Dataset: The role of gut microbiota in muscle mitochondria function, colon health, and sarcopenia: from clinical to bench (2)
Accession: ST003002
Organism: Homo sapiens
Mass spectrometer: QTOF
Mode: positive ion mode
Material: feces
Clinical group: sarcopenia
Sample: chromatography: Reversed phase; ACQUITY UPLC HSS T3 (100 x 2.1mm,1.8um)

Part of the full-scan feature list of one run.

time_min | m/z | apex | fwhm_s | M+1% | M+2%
3.19 | 71.953 | 3.0e2 | 4 | - | -
3.20 | 267.121 | 1.0e3 | 21 | - | -
3.20 | 249.111 | 6.2e2 | 18 | - | -
3.20 | 486.258 | 5.7e2 | 7 | - | -
3.20 | 304.129 | 3.4e2 | 2 | - | -
3.20 | 295.153 | 2.8e2 | 3 | - | -
3.21 | 87.044 | 5.1e2 | 59 | - | -
3.21 | 239.127 | 4.3e2 | 6 | - | -
3.21 | 111.044 | 3.7e2 | 21 | - | -
3.21 | 527.230 | 3.4e2 | 2 | - | -
3.21 | 125.097 | 2.8e2 | 5 | - | -
3.21 | 145.170 | 2.8e2 | 2 | - | -
3.22 | 207.101 | 1.1e3 | 21 | - | -
3.22 | 309.180 | 1.1e3 | 3 | - | -
3.22 | 81.070 | 7.0e2 | 36 | - | -
3.22 | 340.259 | 6.5e2 | 4 | - | -
3.22 | 113.060 | 6.2e2 | 25 | - | -
3.22 | 169.082 | 5.0e2 | 4 | - | -
3.22 | 279.169 | 1.1e3 | 3 | - | -
3.22 | 241.100 | 4.7e2 | 5 | - | -
3.22 | 85.065 | 4.0e2 | 24 | - | -
3.22 | 362.241 | 3.4e2 | 3 | - | -
3.22 | 243.120 | 3.2e2 | 4 | - | -
3.22 | 83.050 | 3.2e2 | 11 | - | -
3.23 | 446.258 | 8.0e2 | 2 | - | -
3.23 | 451.214 | 6.2e2 | 2 | - | -
3.23 | 223.133 | 3.6e2 | 5 | - | -
3.24 | 269.175 | 3.7e2 | 2 | - | -
3.24 | 238.071 | 3.5e2 | 2 | - | -
3.25 | 145.134 | 9.6e2 | 4 | - | -
3.26 | 279.132 | 1.3e3 | 3 | - | -
3.26 | 209.117 | 1.2e3 | 21 | - | -
3.26 | 165.091 | 9.8e2 | 20 | - | -
3.26 | 456.248 | 9.8e2 | 4 | 28 | -
3.26 | 319.126 | 4.9e2 | 2 | - | -
3.26 | 181.085 | 3.7e2 | 3 | - | -
3.26 | 295.159 | 3.1e2 | 3 | - | -
3.27 | 447.168 | 6.8e2 | 4 | - | -
3.27 | 253.143 | 5.2e2 | 23 | - | -
3.27 | 126.022 | 3.8e2 | 7 | - | -
3.27 | 241.143 | 2.8e2 | 4 | - | -
3.27 | 225.148 | 2.8e2 | 5 | - | -
3.27 | 193.122 | 8.7e2 | 2 | - | -
3.27 | 251.126 | 8.2e2 | 8 | - | -
3.27 | 133.102 | 5.3e2 | 2 | - | -
3.27 | 281.136 | 4.7e2 | 6 | - | -
3.27 | 149.096 | 3.5e2 | 2 | - | -
3.27 | 332.217 | 2.9e2 | 2 | - | -
3.28 | 211.133 | 9.0e2 | 15 | - | -
3.28 | 91.055 | 3.4e2 | 2 | - | -
3.29 | 185.052 | 9.3e2 | 3 | - | -
3.29 | 282.191 | 6.8e2 | 2 | - | -
3.30 | 293.099 | 1.5e3 | 3 | - | -
3.31 | 74.932 | 3.1e2 | 10 | - | -
3.32 | 188.164 | 9.6e2 | 4 | - | -
3.32 | 333.149 | 3.0e2 | 2 | - | -
3.32 | 273.137 | 3.9e2 | 4 | - | -
3.32 | 191.022 | 3.1e2 | 9 | - | -
3.33 | 209.080 | 5.6e2 | 3 | - | -
3.34 | 126.021 | 2.9e2 | 4 | - | -
3.35 | 179.070 | 4.4e2 | 3 | - | -
3.35 | 53.020 | 2.8e2 | 4 | - | -
3.36 | 156.102 | 1.2e3 | 3 | - | -
3.36 | 210.110 | 8.8e2 | 4 | - | -
3.36 | 138.092 | 6.6e2 | 3 | - | -
3.36 | 320.089 | 3.7e2 | 2 | - | -
3.37 | 342.170 | 1.2e3 | 4 | 23 | -
3.37 | 279.170 | 8.3e2 | 4 | - | -
3.37 | 206.081 | 6.5e2 | 2 | - | -
3.37 | 515.231 | 4.3e2 | 3 | - | -
3.38 | 459.279 | 1.1e3 | 2 | - | -
3.38 | 490.283 | 5.1e2 | 2 | - | -
3.38 | 458.263 | 2.8e2 | 3 | - | -
3.39 | 163.076 | 5.4e2 | 3 | - | -
3.39 | 495.241 | 5.0e2 | 2 | - | -
3.39 | 545.240 | 4.9e2 | 4 | - | -
3.39 | 194.154 | 3.6e2 | 3 | - | -
3.42 | 359.146 | 8.2e2 | 2 | - | -
3.42 | 321.094 | 8.0e2 | 3 | - | -
3.42 | 543.225 | 5.1e2 | 15 | - | -
3.42 | 213.043 | 3.9e2 | 2 | - | -
3.42 | 183.095 | 9.0e2 | 3 | - | -
3.42 | 381.127 | 4.1e2 | 2 | - | -
3.42 | 115.076 | 4.0e2 | 2 | - | -
3.42 | 486.259 | 3.4e2 | 7 | - | -
3.43 | 184.144 | 3.8e2 | 2 | - | -
3.43 | 259.939 | 2.6e2 | 3 | - | -
3.45 | 232.154 | 9.7e2 | 3 | - | -
3.45 | 577.232 | 6.1e2 | 2 | - | -
3.45 | 214.144 | 5.6e2 | 2 | - | -
3.45 | 376.175 | 5.1e2 | 7 | - | -
3.45 | 289.939 | 2.6e2 | 5 | - | -
3.46 | 254.136 | 5.9e2 | 2 | - | -
3.47 | 165.090 | 8.2e2 | 20 | - | -
3.47 | 223.094 | 7.0e2 | 36 | - | -
3.47 | 213.112 | 3.3e2 | 4 | - | -
3.47 | 107.086 | 2.9e2 | 3 | - | -
3.47 | 125.025 | 2.8e2 | 4 | - | -
3.47 | 109.065 | 5.1e2 | 52 | - | -
3.47 | 195.101 | 3.5e2 | 9 | - | -
3.48 | 225.111 | 9.6e2 | 35 | - | -
3.48 | 265.105 | 8.1e2 | 20 | - | -
3.48 | 209.080 | 2.9e2 | 2 | - | -
3.48 | 309.130 | 2.8e2 | 9 | - | -
3.51 | 323.148 | 3.5e2 | 9 | - | -
3.52 | 434.216 | 1.1e3 | 3 | - | -
3.52 | 192.066 | 9.0e2 | 3 | - | -
3.52 | 214.048 | 7.8e2 | 3 | - | -
3.52 | 230.012 | 6.9e2 | 2 | - | -
3.52 | 245.186 | 4.7e2 | 5 | - | -
3.52 | 210.112 | 3.6e2 | 2 | - | -
3.52 | 191.022 | 2.7e2 | 3 | - | -
3.53 | 207.096 | 1.3e3 | 6 | - | -
3.53 | 267.121 | 1.1e3 | 12 | - | -
3.53 | 390.163 | 9.6e2 | 3 | - | -
3.53 | 323.188 | 6.2e2 | 5 | - | -
3.53 | 215.175 | 5.7e2 | 2 | - | -
3.53 | 170.118 | 5.0e2 | 2 | - | -
3.53 | 121.101 | 3.7e2 | 3 | - | -
3.53 | 186.113 | 3.5e2 | 3 | - | -
3.53 | 191.107 | 3.4e2 | 11 | - | -
3.54 | 209.117 | 1.1e3 | 33 | - | -
3.54 | 547.336 | 6.0e2 | 3 | - | -
3.54 | 146.117 | 4.5e2 | 20 | - | -
3.54 | 236.151 | 2.4e2 | 3 | - | -
3.55 | 468.211 | 3.6e2 | 2 | - | -
3.55 | 208.097 | 3.5e2 | 2 | - | -
3.55 | 239.088 | 3.4e2 | 3 | - | -
3.55 | 149.096 | 2.9e2 | 12 | - | -
3.56 | 302.100 | 1.3e3 | 3 | - | -
3.56 | 227.127 | 1.1e3 | 28 | - | -
3.56 | 321.131 | 4.0e2 | 9 | - | -
3.56 | 323.159 | 1.1e3 | 2 | - | -
3.56 | 126.091 | 6.5e2 | 3 | - | -
3.56 | 333.166 | 4.4e2 | 2 | - | -
3.56 | 153.091 | 4.0e2 | 35 | - | -
3.56 | 81.033 | 3.9e2 | 32 | - | -
3.56 | 107.049 | 2.9e2 | 5 | - | -
3.57 | 307.164 | 7.3e2 | 3 | - | -
3.57 | 472.279 | 6.7e2 | 3 | - | -
3.57 | 107.967 | 3.9e2 | 51 | - | -
3.58 | 167.106 | 1.2e3 | 41 | - | -
3.58 | 344.254 | 5.1e2 | 5 | - | -
3.58 | 213.112 | 3.7e2 | 6 | - | -
3.58 | 271.152 | 3.5e2 | 5 | - | -
3.58 | 195.102 | 3.3e2 | 7 | - | -
3.59 | 95.049 | 6.0e2 | 41 | - | -
3.59 | 269.137 | 5.9e2 | 26 | - | -
3.59 | 141.091 | 4.0e2 | 29 | - | -
3.59 | 309.131 | 3.8e2 | 24 | - | -
3.59 | 71.953 | 3.3e2 | 9 | - | -
3.60 | 283.116 | 6.9e2 | 14 | - | -
3.60 | 560.328 | 5.3e2 | 3 | - | -
3.60 | 133.102 | 2.8e2 | 3 | - | -
3.61 | 169.086 | 2.6e2 | 4 | - | -
3.61 | 475.324 | 4.0e2 | 2 | - | -
3.61 | 253.105 | 3.8e2 | 22 | - | -
3.61 | 285.130 | 3.8e2 | 5 | - | -
3.61 | 151.075 | 3.7e2 | 26 | - | -
3.61 | 259.939 | 3.0e2 | 4 | - | -
3.61 | 131.930 | 2.6e2 | 5 | - | -
3.62 | 225.148 | 6.5e2 | 42 | - | -
3.62 | 241.105 | 6.4e2 | 13 | - | -
3.62 | 453.342 | 6.2e2 | 3 | - | -
3.62 | 269.174 | 3.8e2 | 4 | - | -
3.63 | 70.981 | 3.5e2 | 7 | - | -
3.63 | 137.097 | 2.7e2 | 9 | - | -
3.64 | 281.136 | 9.4e2 | 31 | - | -
3.64 | 87.044 | 8.8e2 | 33 | - | -
3.64 | 442.269 | 7.2e2 | 3 | - | -
3.64 | 301.127 | 4.1e2 | 2 | - | -
3.64 | 91.055 | 3.8e2 | 32 | - | -
3.64 | 547.332 | 3.4e2 | 2 | - | -
3.64 | 111.044 | 3.1e2 | 6 | - | -
3.64 | 295.115 | 2.6e2 | 4 | - | -
3.65 | 251.126 | 6.5e2 | 52 | - | -
3.65 | 559.336 | 4.9e2 | 3 | - | -
3.65 | 255.121 | 3.5e2 | 15 | - | -
3.65 | 141.006 | 2.9e2 | 3 | - | -
3.65 | 98.962 | 2.8e2 | 5 | - | -
3.66 | 347.157 | 5.9e2 | 3 | - | -
3.66 | 325.174 | 5.6e2 | 5 | - | -
3.66 | 209.080 | 4.6e2 | 3 | - | -
3.66 | 93.070 | 4.3e2 | 31 | - | -
3.66 | 182.081 | 7.2e2 | 4 | - | -
3.66 | 402.056 | 4.9e2 | 3 | - | -
3.66 | 164.071 | 4.5e2 | 4 | - | -
3.67 | 323.159 | 1.2e3 | 2 | - | -
3.67 | 210.111 | 9.1e2 | 4 | - | -
3.67 | 345.142 | 8.9e2 | 2 | - | -
3.67 | 110.097 | 8.7e2 | 5 | - | -
3.68 | 669.307 | 7.9e2 | 3 | - | -
3.68 | 323.193 | 6.8e2 | 3 | - | -
3.68 | 529.245 | 5.9e2 | 3 | - | -
3.68 | 470.263 | 5.7e2 | 3 | - | -
3.68 | 125.096 | 3.7e2 | 10 | - | -
3.69 | 499.236 | 7.1e2 | 3 | 38 | -
3.70 | 279.120 | 7.9e2 | 34 | - | -
3.70 | 352.110 | 4.4e2 | 2 | - | -
3.70 | 267.158 | 4.3e2 | 31 | - | -
